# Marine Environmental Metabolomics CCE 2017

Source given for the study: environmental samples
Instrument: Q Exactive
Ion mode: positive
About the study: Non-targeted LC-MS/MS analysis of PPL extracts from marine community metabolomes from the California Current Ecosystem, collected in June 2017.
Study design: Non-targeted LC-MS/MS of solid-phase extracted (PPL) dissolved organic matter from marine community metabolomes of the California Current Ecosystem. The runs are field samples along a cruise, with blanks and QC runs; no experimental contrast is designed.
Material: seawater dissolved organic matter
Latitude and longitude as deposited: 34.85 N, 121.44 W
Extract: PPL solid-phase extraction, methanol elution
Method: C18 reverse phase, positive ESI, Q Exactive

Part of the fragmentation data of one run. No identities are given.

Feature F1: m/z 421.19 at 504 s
[421.1842,100],
[389.1584,16],
[301.1435,10],
[311.1273,10],
[315.1583,10],
[269.1177,10],
[255.1388,9],
[343.1548,9],
[325.1802,9],
[283.1319,9],
[107.0858,9],
[329.1384,9],
[403.1673,9],
[361.1637,8],
[297.1483,8],
[121.1016,8],
[325.1442,8],
[161.0964,8],
[119.0858,8],
[95.0856,8],
[241.1226,8],
[343.1901,8]

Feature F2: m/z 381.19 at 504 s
[381.1904,100],
[303.1588,73],
[271.1326,53],
[321.1695,49],
[331.1538,49],
[243.1380,49],
[215.1075,43],
[229.1223,42],
[201.0915,40],
[285.1481,40],
[257.1163,37],
[187.1126,37],
[289.1429,35],
[243.1019,34],
[233.1164,32],
[201.1277,32],
[257.1535,31],
[349.1622,31],
[289.1070,31],
[229.0860,31],
[119.0858,31],
[135.0802,30]

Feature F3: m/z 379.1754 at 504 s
[379.1738,100],
[347.1483,22],
[301.1428,20],
[241.1235,18],
[319.1540,18],
[287.1278,17],
[269.1169,14],
[301.1792,14],
[329.1386,14],
[273.1486,14],
[361.1635,13],
[227.1072,13],
[361.2025,13],
[283.1688,12],
[199.1123,12],
[213.1278,12],
[171.1166,12],
[283.1325,12],
[259.1326,12],
[157.1013,11],
[269.1525,11],
[329.1757,11]

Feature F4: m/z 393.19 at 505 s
[393.1909,100],
[315.1589,40],
[255.1385,31],
[361.1662,30],
[301.1435,29],
[333.1700,26],
[241.1227,25],
[283.1325,25],
[297.1478,25],
[319.1176,24],
[343.1542,24],
[269.1536,23],
[375.1812,23],
[287.1642,22],
[213.1276,21],
[171.1168,21],
[227.1070,20],
[199.1117,19],
[269.1181,18],
[347.1872,18],
[237.1297,18],
[227.1432,18]

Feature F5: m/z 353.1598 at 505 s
[353.1599,100],
[275.1281,44],
[293.1385,33],
[261.1115,33],
[215.1077,31],
[275.1642,31],
[187.1122,29],
[247.1329,28],
[173.0965,28],
[201.0912,26],
[335.1491,26],
[243.1021,25],
[229.1229,25],
[257.1534,24],
[145.1013,23],
[321.1702,23],
[303.1593,23],
[233.1171,22],
[219.1020,22],
[243.1370,21],
[317.1380,21],
[321.1322,21]

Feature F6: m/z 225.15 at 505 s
[100.1121,100],
[225.1499,30],
[143.1180,20],
[83.0857,13]

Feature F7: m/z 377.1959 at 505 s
[377.1969,100],
[359.1858,38],
[345.1710,36],
[299.1641,36],
[345.1331,26],
[327.1592,26],
[317.1750,26],
[281.1535,24],
[257.1174,24],
[299.1274,24],
[229.1233,24],
[271.1682,23],
[285.1486,23],
[173.0962,22],
[317.1389,21],
[225.1281,21],
[183.1170,20],
[239.1071,20],
[225.0932,20],
[257.1538,19],
[239.1443,19],
[341.1757,19]

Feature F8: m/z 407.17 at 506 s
[407.1646,100],
[375.1407,12],
[357.1691,10],
[269.1187,10],
[297.1460,10],
[329.1733,9],
[347.1845,9],
[311.1620,9],
[269.1520,9],
[329.1355,8],
[375.1812,8],
[227.1077,8],
[255.1385,8],
[171.1170,8],
[283.1675,8],
[283.1306,8],
[347.1458,8],
[157.1020,8],
[241.1223,8],
[107.0857,8],
[389.2003,8],
[297.1101,7]

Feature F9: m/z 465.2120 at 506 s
[465.2159,100],
[433.1924,19],
[447.3481,16],
[415.1747,15],
[267.1383,14],
[387.1826,13],
[355.1533,12],
[313.1427,12],
[119.0858,12],
[327.1600,12],
[107.0858,12],
[177.0911,11],
[95.0492,11],
[281.1526,11],
[93.0701,11],
[161.0964,11],
[149.0963,10],
[109.0647,10],
[95.0856,10],
[183.1171,10],
[181.0856,10],
[253.1219,10]

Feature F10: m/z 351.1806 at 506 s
[351.1792,100],
[235.1328,50],
[333.1699,45],
[273.1485,45],
[319.1541,44],
[231.1384,36],
[301.1429,35],
[259.1326,34],
[213.1277,34],
[245.1532,32],
[291.1589,31],
[157.1012,29],
[217.1215,28],
[171.1167,27],
[185.1323,26],
[185.0966,26],
[287.1634,26],
[119.0857,25],
[121.1015,24],
[291.1221,24],
[231.1016,23],
[241.1234,23]

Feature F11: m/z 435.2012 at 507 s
[403.1756,100],
[357.1704,98],
[255.1382,80],
[325.1434,74],
[417.1861,68],
[297.1478,64],
[343.1546,63],
[157.1014,60],
[161.0963,59],
[283.1325,59],
[105.0698,58],
[215.1070,57],
[311.1643,56],
[119.0859,55],
[241.1228,54],
[133.1015,54],
[81.0702,53],
[269.1174,52],
[329.1392,52],
[385.1632,52],
[109.0651,52],
[149.0966,51]

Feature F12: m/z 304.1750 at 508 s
[223.0969,100],
[163.0755,60],
[255.1228,57],
[191.0704,46],
[135.0805,43],
[241.1072,32],
[195.1017,13],
[209.0811,6],
[121.0649,5]

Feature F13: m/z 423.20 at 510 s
[423.2054,100],
[313.1435,41],
[345.1703,38],
[285.1486,32],
[331.1547,28],
[373.1632,28],
[267.1378,28],
[225.1278,26],
[391.1807,25],
[243.1383,24],
[211.1125,24],
[299.1271,24],
[271.1314,24],
[310.2744,23],
[253.1212,23],
[187.1123,22],
[109.0652,22],
[203.1059,22],
[173.0966,21],
[405.1932,21],
[171.1170,21],
[257.1176,20]

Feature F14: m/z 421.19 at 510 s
[421.1847,100],
[389.1596,16],
[301.1438,11],
[371.1890,11],
[283.1336,10],
[119.0856,10],
[325.1812,9],
[329.1395,9],
[241.1220,9],
[343.1899,9],
[311.1278,8],
[269.1185,8],
[325.1434,8],
[171.1173,8],
[343.1556,8],
[173.0969,7],
[311.1641,7],
[389.2021,7],
[269.1541,7],
[403.2131,7],
[215.1073,7],
[315.1601,7]

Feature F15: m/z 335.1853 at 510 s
[335.1852,100],
[257.1535,23],
[317.1753,22],
[303.1589,19],
[229.1230,18],
[303.1224,17],
[317.1380,17],
[275.1280,16],
[155.0704,16],
[161.0964,15],
[215.1072,15],
[173.0959,15],
[243.1384,15],
[187.1120,14],
[289.1796,14],
[243.1019,13],
[275.1628,12],
[119.0859,12],
[133.1010,12],
[257.1194,12],
[285.1479,12],
[215.1428,11]

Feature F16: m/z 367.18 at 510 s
[367.1751,100],
[335.1503,19],
[229.1228,16],
[289.1444,16],
[275.1290,15],
[215.1069,15],
[257.1187,13],
[187.1121,12],
[173.0961,11],
[247.1325,11],
[303.1241,11],
[159.1172,10],
[133.1016,10],
[159.0808,10],
[317.1395,10],
[145.1013,9],
[271.1337,9],
[233.1178,9],
[307.1556,9],
[243.1025,9],
[243.1387,9],
[161.0960,8]

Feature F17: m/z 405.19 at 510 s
[405.1898,100],
[327.1591,17],
[345.1707,16],
[373.1652,15],
[313.1434,12],
[387.1740,11],
[387.2249,10],
[119.0859,10],
[281.1531,10],
[267.1385,10],
[107.0855,10],
[225.1279,10],
[359.1856,10],
[197.1327,10],
[299.1640,10],
[157.1017,9],
[133.1013,9],
[253.1221,9],
[355.1547,8],
[285.1490,8],
[239.1440,8],
[309.1845,8]

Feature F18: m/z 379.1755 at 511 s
[379.1736,100],
[347.1494,21],
[319.1540,20],
[301.1425,19],
[241.1229,19],
[329.1749,19],
[199.1121,17],
[287.1277,16],
[227.1065,16],
[173.0967,15],
[301.1792,14],
[273.1484,14],
[361.1656,14],
[259.1329,14],
[361.2023,14],
[245.1168,14],
[269.1188,13],
[213.1278,13],
[287.1641,12],
[213.0923,12],
[255.1383,12],
[329.1379,12]

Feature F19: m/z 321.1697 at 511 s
[321.1687,100],
[303.1586,42],
[289.1434,35],
[243.1380,33],
[261.1492,33],
[187.1117,32],
[229.1227,31],
[303.1950,29],
[201.1277,29],
[145.1012,27],
[107.0855,27],
[173.1330,26],
[215.1438,26],
[201.0914,24],
[285.1482,23],
[247.1333,23],
[119.0856,22],
[157.1012,22],
[159.1172,22],
[173.0963,21],
[289.1063,21],
[215.1079,20]

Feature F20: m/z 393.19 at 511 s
[393.1906,100],
[315.1586,36],
[255.1381,30],
[361.1651,28],
[301.1425,27],
[343.1543,25],
[375.1780,25],
[283.1332,24],
[269.1538,22],
[241.1223,22],
[333.1701,21],
[213.1281,20],
[199.1116,19],
[273.1484,19],
[259.1326,18],
[287.1271,18],
[297.1484,17],
[119.0855,17],
[229.1221,16],
[227.1079,16],
[357.2993,15],
[157.1017,15]

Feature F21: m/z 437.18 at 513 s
[437.1756,100],
[405.1475,14],
[359.1841,11],
[327.1580,10],
[299.1617,9],
[341.1737,8],
[299.1253,8],
[327.1211,7],
[387.1785,7],
[419.2018,7],
[313.1049,7],
[285.1103,7],
[123.0799,7],
[271.1317,7],
[107.0852,7],
[119.0852,7],
[229.1214,7],
[171.1162,7],
[313.1414,6],
[405.1917,6],
[81.0699,6],
[345.1308,6]

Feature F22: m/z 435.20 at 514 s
[357.1703,100],
[403.1775,76],
[297.1483,70],
[133.1013,64],
[325.1436,63],
[283.1319,62],
[105.0700,61],
[255.1378,57],
[157.1012,56],
[417.1897,55],
[375.1813,54],
[385.1643,54],
[343.1549,52],
[279.1383,49],
[241.1223,47],
[145.1014,45],
[199.1116,45],
[339.1591,45],
[189.0918,45],
[119.0856,44],
[227.1073,44],
[95.0857,44]

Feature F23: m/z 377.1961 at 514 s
[377.1962,100],
[345.1707,39],
[299.1638,37],
[327.1597,37],
[359.1858,33],
[317.1385,28],
[211.1122,25],
[239.1432,23],
[281.1537,23],
[271.1330,22],
[243.1385,22],
[331.1908,22],
[257.1164,21],
[229.1230,20],
[285.1486,20],
[299.1279,20],
[119.0854,19],
[257.1539,19],
[345.1331,19],
[285.1123,18],
[225.1280,18],
[317.1754,17]

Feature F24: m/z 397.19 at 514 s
[397.1870,100],
[348.1904,67],
[305.1377,64],
[365.1619,63],
[227.1082,61],
[245.1183,57],
[287.1269,55],
[259.1323,52],
[171.1169,49],
[199.1122,46],
[319.1546,44],
[347.1483,44],
[231.1019,43],
[217.1225,42],
[133.1014,41],
[157.1011,40],
[273.1130,39],
[241.1221,38],
[167.0705,37],
[185.0967,36],
[173.0963,35],
[159.1173,35]

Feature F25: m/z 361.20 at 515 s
[361.2014,100],
[301.1432,35],
[269.1541,33],
[283.1696,31],
[329.1444,31],
[329.1712,30],
[283.1332,27],
[301.1798,27],
[241.1238,27],
[311.1638,26],
[343.1917,26],
[255.1380,25],
[157.1016,22],
[227.1075,22],
[343.1543,22],
[145.1012,22],
[195.1179,22],
[199.1116,21],
[173.0964,20],
[109.0649,19],
[287.1641,18],
[95.0492,18]

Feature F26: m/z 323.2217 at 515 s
[133.1013,100],
[231.1747,93],
[213.1641,84],
[147.1170,68],
[323.2224,57],
[121.1013,46],
[119.0857,37],
[105.0700,33],
[171.1171,31],
[131.0857,31],
[135.1170,29],
[145.1014,29],
[91.0544,29],
[93.0700,24],
[157.1015,24],
[203.1796,24],
[107.0856,21],
[81.0701,21],
[95.0856,18],
[79.0545,17],
[185.1325,16],
[159.1170,14]

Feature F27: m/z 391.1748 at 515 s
[391.1734,100],
[149.0237,91],
[359.1490,20],
[313.1426,13],
[299.1276,11],
[331.1548,11],
[167.0343,10],
[373.1617,10],
[253.1227,10],
[285.1486,10],
[313.1799,10],
[271.1329,9],
[239.1436,8],
[225.1276,8],
[229.1230,8],
[317.1384,8],
[281.1157,7],
[267.1012,7],
[161.0962,7],
[257.1534,7],
[331.1910,7],
[211.1122,7]

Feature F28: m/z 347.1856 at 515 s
[347.1858,100],
[159.1171,38],
[329.1748,24],
[287.1640,20],
[247.1325,20],
[229.1223,20],
[205.1227,17],
[269.1539,15],
[201.1281,14],
[301.1796,14],
[241.1586,13],
[145.1016,13],
[121.1014,12],
[171.1172,12],
[315.1588,12],
[187.1122,11],
[157.1010,10],
[227.1438,10],
[255.1387,9],
[287.1284,9],
[133.1015,9],
[183.1174,9]

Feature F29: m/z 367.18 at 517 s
[367.1765,100],
[115.0755,36],
[229.1229,25],
[289.1439,24],
[335.1478,21],
[215.1076,21],
[257.1175,20],
[119.0857,19],
[187.1121,19],
[275.1275,19],
[233.1170,16],
[247.1321,16],
[171.1169,16],
[107.0857,16],
[116.0792,15],
[303.1224,15],
[201.0912,15],
[131.0857,15],
[173.0960,15],
[243.1385,15],
[145.1015,15],
[307.1539,14]

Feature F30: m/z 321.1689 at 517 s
[289.1410,100],
[257.1150,35],
[321.1682,20],
[271.1312,7],
[243.1385,6],
[261.1483,6],
[303.1590,5],
[187.1124,5],
[229.1226,5],
[201.0913,4],
[201.1275,4]

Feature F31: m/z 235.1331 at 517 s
[175.1120,100],
[161.0963,86],
[235.1328,53],
[203.1069,38],
[133.1013,31],
[217.1228,11],
[147.1169,11],
[119.0855,11],
[193.1227,10],
[135.0806,10],
[157.1015,10],
[185.0966,10],
[105.0700,9],
[207.1381,9],
[189.1273,6],
[131.0856,6],
[143.0856,6],
[147.0810,5],
[160.0888,5],
[175.0754,4]

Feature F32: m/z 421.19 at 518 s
[421.1853,100],
[389.1547,14],
[241.1218,9],
[297.1494,9],
[119.0858,9],
[343.1541,9],
[343.1918,8],
[301.1436,8],
[269.1175,8],
[81.0702,8],
[329.1389,8],
[107.0858,8],
[311.1281,8],
[227.1079,8],
[361.1647,8],
[283.1330,7],
[209.1330,7],
[403.1739,7],
[403.2141,7],
[315.1591,7],
[329.1761,7],
[229.1237,7]

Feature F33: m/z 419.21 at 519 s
[419.2094,100],
[341.1758,27],
[401.1973,18],
[93.0700,18],
[107.0857,18],
[253.1231,18],
[281.1170,17],
[145.1016,16],
[387.1811,16],
[387.1444,15],
[161.0963,15],
[295.1689,15],
[327.1599,14],
[157.1012,14],
[105.0702,14],
[119.0859,14],
[173.0971,14],
[299.1645,13],
[267.1382,13],
[171.1177,13],
[345.1701,13],
[359.1871,13]

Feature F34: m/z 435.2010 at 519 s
[403.1763,100],
[357.1693,91],
[297.1491,71],
[325.1440,68],
[417.1858,64],
[269.1169,55],
[343.1549,55],
[241.1222,54],
[133.1016,51],
[357.2087,51],
[109.1013,49],
[177.0914,49],
[311.1640,47],
[375.1803,45],
[119.0856,43],
[107.0857,43],
[329.1753,43],
[93.0702,41],
[283.1325,40],
[173.1329,40],
[123.0807,39],
[157.1010,39]

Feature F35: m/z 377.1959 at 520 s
[377.1963,100],
[299.1641,42],
[359.1862,30],
[345.1707,26],
[327.1591,26],
[285.1484,25],
[243.1387,24],
[271.1334,22],
[257.1531,21],
[257.1173,21],
[317.1757,20],
[239.1439,20],
[271.1692,20],
[239.1074,20],
[281.1530,20],
[331.1903,19],
[317.1387,19],
[211.1482,18],
[267.1388,18],
[171.1167,18],
[345.1326,18],
[313.1793,17]

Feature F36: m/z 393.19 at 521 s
[393.1905,100],
[315.1582,31],
[301.1438,26],
[361.1643,25],
[255.1377,24],
[343.1548,22],
[283.1323,21],
[241.1224,20],
[227.1434,20],
[273.1490,20],
[375.1769,19],
[227.1074,18],
[333.1709,17],
[297.1480,17],
[157.1010,16],
[173.0959,16],
[269.1537,16],
[145.1014,16],
[171.1173,15],
[107.0857,15],
[119.0858,14],
[319.1539,14]

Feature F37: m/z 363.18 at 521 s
[363.1790,100],
[143.0705,44],
[285.1484,28],
[115.0755,27],
[345.1701,21],
[303.1588,20],
[331.1913,19],
[331.1531,17],
[229.1224,17],
[257.1536,17],
[271.1688,15],
[243.1393,15],
[225.1279,15],
[299.1636,13],
[289.1433,13],
[313.1432,13],
[317.1748,13],
[313.1801,13],
[275.1278,13],
[345.2079,12],
[271.1333,12],
[211.1125,12]

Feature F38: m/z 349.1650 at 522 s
[349.1631,100],
[317.1379,22],
[271.1682,21],
[331.1909,21],
[229.1228,21],
[271.1357,19],
[289.1433,19],
[243.1387,16],
[183.1174,14],
[157.1014,14],
[257.1533,14],
[211.1122,14],
[285.1846,14],
[299.1641,14],
[215.1074,13],
[133.1013,13],
[201.1282,13],
[317.1740,13],
[299.1273,13],
[257.1172,13],
[107.0856,12],
[303.1588,12]

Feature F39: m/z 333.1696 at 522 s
[333.1685,100],
[301.1435,28],
[273.1488,25],
[213.1277,24],
[255.1382,22],
[315.1585,20],
[315.1966,18],
[287.1646,18],
[227.1436,17],
[157.1016,16],
[259.1331,16],
[185.1320,16],
[171.1169,16],
[199.1126,15],
[119.0860,14],
[213.0925,14],
[145.1014,13],
[185.0970,13],
[159.1171,12],
[227.1069,12],
[301.1079,11],
[143.0859,11]

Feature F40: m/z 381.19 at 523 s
[381.1910,100],
[349.1646,79],
[303.1582,58],
[243.1390,50],
[289.1436,49],
[229.1223,48],
[331.1541,48],
[289.1070,41],
[271.1334,41],
[285.1487,39],
[215.1069,38],
[201.1280,36],
[257.1541,34],
[201.0906,34],
[119.0858,33],
[261.1484,33],
[257.1179,33],
[349.1284,32],
[105.0700,32],
[229.0868,31],
[187.1118,31],
[95.0492,31]

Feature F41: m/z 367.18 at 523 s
[367.1774,100],
[335.1490,42],
[229.1228,42],
[215.1073,40],
[289.1435,37],
[257.1170,35],
[247.1325,30],
[275.1280,29],
[243.1381,29],
[317.1753,28],
[187.1120,26],
[307.1547,25],
[349.2030,25],
[133.1010,25],
[161.0961,24],
[317.1383,22],
[173.0965,21],
[289.1795,21],
[107.0857,21],
[233.1177,21],
[203.1062,21],
[331.1910,20]

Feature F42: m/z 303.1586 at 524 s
[303.1584,100],
[245.1174,49],
[203.1067,18],
[243.1381,14],
[261.1486,13],
[201.0912,13],
[227.1073,12],
[202.0995,11],
[285.1485,8],
[161.0963,8],
[161.0601,6],
[83.0857,6],
[197.1328,6],
[257.1542,5],
[173.0968,5],
[107.0858,5],
[285.1844,5],
[175.1123,5],
[201.1273,5],
[225.1286,5],
[157.1013,5],
[187.0753,5]

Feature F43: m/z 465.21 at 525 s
[465.2125,100],
[433.1879,14],
[159.1171,12],
[387.1805,12],
[109.0648,9],
[135.0804,9],
[119.0857,9],
[199.1124,9],
[95.0857,8],
[355.1539,8],
[145.1015,8],
[121.1014,8],
[295.1329,8],
[177.0915,8],
[121.0647,7],
[133.1014,7],
[157.1015,7],
[267.1385,7],
[171.1174,7],
[309.1474,7],
[369.1698,7],
[105.0700,7]

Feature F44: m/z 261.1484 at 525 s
[261.1493,100],
[187.1120,59],
[201.1275,33],
[201.0913,18],
[145.1016,14],
[159.1171,14],
[173.1326,14],
[173.0966,13],
[243.1386,13],
[159.0805,11],
[229.1227,11],
[161.0963,10],
[119.0856,9],
[215.1438,8],
[133.1014,8],
[105.0702,8],
[149.0967,8],
[131.0858,7],
[229.0867,7],
[183.1176,7],
[243.1022,6],
[109.0651,6]

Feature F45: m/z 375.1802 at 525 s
[375.1793,100],
[297.1482,20],
[315.1594,18],
[343.1539,18],
[269.1540,13],
[357.1664,13],
[237.1279,13],
[283.1334,13],
[255.1390,12],
[241.1222,12],
[357.2115,12],
[157.1009,11],
[119.0857,11],
[329.1750,11],
[161.0966,11],
[169.1015,10],
[211.1121,9],
[121.1016,9],
[297.1847,9],
[173.0965,9],
[343.1918,9],
[315.1228,9]

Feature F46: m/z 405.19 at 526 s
[405.1895,100],
[137.0598,21],
[138.0636,14],
[327.1588,12],
[313.1431,10],
[345.1705,9],
[387.1743,9],
[95.0857,9],
[295.1336,9],
[373.1659,9],
[299.1634,9],
[81.0703,9],
[355.1524,8],
[133.1011,8],
[253.1227,8],
[267.1378,7],
[239.1435,7],
[107.0857,7],
[157.1014,7],
[135.0807,7],
[387.2182,7],
[285.1484,7]

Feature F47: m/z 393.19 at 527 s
[393.1906,100],
[315.1587,33],
[361.1649,32],
[301.1434,23],
[255.1382,23],
[273.1489,21],
[375.1783,20],
[333.1695,20],
[241.1224,20],
[227.1078,18],
[119.0859,17],
[157.1013,16],
[343.1540,16],
[283.1327,15],
[227.1433,15],
[297.1492,15],
[213.1273,14],
[287.1641,13],
[199.1120,13],
[107.0855,13],
[259.1331,13],
[269.1542,13]

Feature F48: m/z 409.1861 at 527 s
[409.1891,100],
[271.1326,31],
[317.1382,28],
[229.1226,26],
[377.1577,25],
[299.1278,24],
[243.1382,22],
[359.1465,21],
[211.1129,20],
[257.1179,20],
[109.0650,19],
[331.1572,18],
[215.1086,18],
[331.1877,17],
[299.1644,17],
[133.1012,17],
[183.1169,16],
[243.1016,16],
[253.1219,16],
[201.1276,16],
[313.1425,16],
[239.1070,15]

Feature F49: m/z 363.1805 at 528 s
[363.1795,100],
[285.1486,27],
[331.1540,25],
[271.1332,25],
[313.1430,24],
[303.1589,24],
[225.1279,22],
[243.1385,21],
[257.1530,20],
[183.1170,20],
[345.2060,19],
[299.1638,17],
[317.1754,17],
[345.1726,17],
[271.1695,16],
[197.1323,16],
[229.1222,16],
[187.1117,15],
[173.0961,15],
[211.1128,15],
[171.1166,14],
[215.1058,14]

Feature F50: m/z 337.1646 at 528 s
[337.1627,100],
[259.1329,29],
[217.1230,27],
[199.1119,26],
[305.1378,25],
[203.1068,23],
[277.1436,22],
[157.1015,20],
[231.1386,19],
[171.1171,19],
[245.1168,18],
[227.1072,16],
[287.1277,15],
[189.1277,15],
[319.1592,14],
[319.1864,14],
[121.1015,14],
[305.1740,14],
[161.0961,13],
[159.1171,13],
[175.1124,13],
[185.0961,13]

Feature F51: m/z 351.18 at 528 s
[351.1793,100],
[319.2264,57],
[273.1487,46],
[235.1330,38],
[301.1432,37],
[231.1378,34],
[213.1276,34],
[319.1535,34],
[259.1328,33],
[157.1013,32],
[333.1693,31],
[171.1170,31],
[291.1585,29],
[241.1231,28],
[245.1536,28],
[159.1172,27],
[185.1330,26],
[227.1071,26],
[119.0858,25],
[231.1016,25],
[133.1016,25],
[255.1379,24]

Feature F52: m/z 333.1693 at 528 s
[333.1684,100],
[315.1960,32],
[255.1385,28],
[315.1585,27],
[273.1490,26],
[301.1429,25],
[171.1171,19],
[227.1433,18],
[213.1276,18],
[157.1014,18],
[287.1644,17],
[185.1326,17],
[273.1841,16],
[159.1168,16],
[145.1013,15],
[119.0859,15],
[199.1127,14],
[297.1843,14],
[231.1384,14],
[273.1133,14],
[173.0962,14],
[185.0963,13]

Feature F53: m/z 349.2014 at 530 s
[349.2010,100],
[257.1540,79],
[331.1907,63],
[219.1021,50],
[285.1850,43],
[229.1230,42],
[313.1779,42],
[275.1641,36],
[193.0859,36],
[203.1070,35],
[211.1485,33],
[261.1488,32],
[221.1168,32],
[271.1693,32],
[247.0966,29],
[157.1016,26],
[173.0962,26],
[289.1437,25],
[271.1334,25],
[303.1952,24],
[187.1126,24],
[171.1170,23]

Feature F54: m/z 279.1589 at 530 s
[279.1571,100],
[219.1384,39],
[247.1331,20],
[159.1172,17],
[201.1275,16],
[173.1327,14],
[187.1120,13],
[159.0811,11],
[261.1487,11],
[173.0964,11],
[233.1543,10],
[205.1232,10],
[145.1011,10],
[133.1010,9],
[131.0858,9],
[219.1034,9],
[229.1221,8],
[119.0856,8],
[205.0860,8],
[177.0908,7],
[149.0957,7],
[161.0964,7]

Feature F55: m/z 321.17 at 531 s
[321.1684,100],
[243.1380,34],
[261.1480,33],
[289.1433,33],
[201.1281,32],
[303.1585,31],
[229.1221,26],
[173.0959,25],
[187.1120,24],
[261.1120,23],
[159.1171,21],
[275.1636,21],
[145.1016,21],
[173.1332,21],
[171.1167,20],
[289.1068,19],
[303.1947,19],
[215.1429,19],
[201.0912,19],
[215.1063,18],
[107.0857,18],
[257.1537,18]

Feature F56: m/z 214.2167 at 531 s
[214.2169,100],
[95.0856,18],
[81.0701,13],
[109.1013,9],
[83.0858,7],
[97.1013,6],
[196.2062,5],
[123.1169,3],
[149.9406,3],
[85.1015,1],
[137.1326,1]

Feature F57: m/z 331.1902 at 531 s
[331.1901,100],
[313.1794,36],
[271.1330,29],
[285.1849,23],
[157.1019,22],
[197.1331,21],
[229.1221,19],
[257.1534,19],
[169.1006,18],
[183.1167,17],
[211.1125,17],
[243.1381,17],
[171.1168,16],
[107.0855,16],
[215.1074,16],
[185.0963,16],
[271.1693,15],
[313.1426,15],
[225.1279,15],
[161.0965,15],
[203.1068,15],
[105.0701,15]

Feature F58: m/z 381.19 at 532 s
[381.1895,100],
[275.1282,31],
[349.1649,28],
[257.1172,23],
[271.1327,20],
[229.1223,19],
[303.1589,18],
[317.1389,17],
[215.1077,17],
[243.1015,17],
[289.1435,17],
[331.1540,16],
[243.1384,16],
[247.1316,15],
[225.1280,14],
[107.0854,13],
[307.1521,13],
[171.1164,13],
[183.1166,12],
[145.1013,12],
[285.1484,12],
[187.1115,12]

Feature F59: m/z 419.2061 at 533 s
[419.2082,100],
[387.1838,24],
[369.1715,19],
[327.1595,19],
[341.1749,16],
[401.1960,14],
[281.1529,14],
[299.1640,14],
[119.0858,13],
[107.0856,13],
[135.0804,12],
[387.1422,12],
[225.1277,12],
[81.0701,12],
[383.1841,12],
[313.1790,11],
[121.1015,11],
[309.1480,11],
[295.1686,11],
[243.1387,11],
[93.0700,11],
[299.1302,11]

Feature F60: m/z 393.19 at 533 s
[393.1897,100],
[361.1649,26],
[315.1587,25],
[301.1429,24],
[255.1382,22],
[175.0756,22],
[343.1547,19],
[241.1230,18],
[333.1698,18],
[213.1277,18],
[218.1313,18],
[283.1332,17],
[119.0857,15],
[287.1637,15],
[227.1076,14],
[159.1172,14],
[185.1323,13],
[273.1493,13],
[171.1166,13],
[329.1375,13],
[375.1797,13],
[209.1328,13]
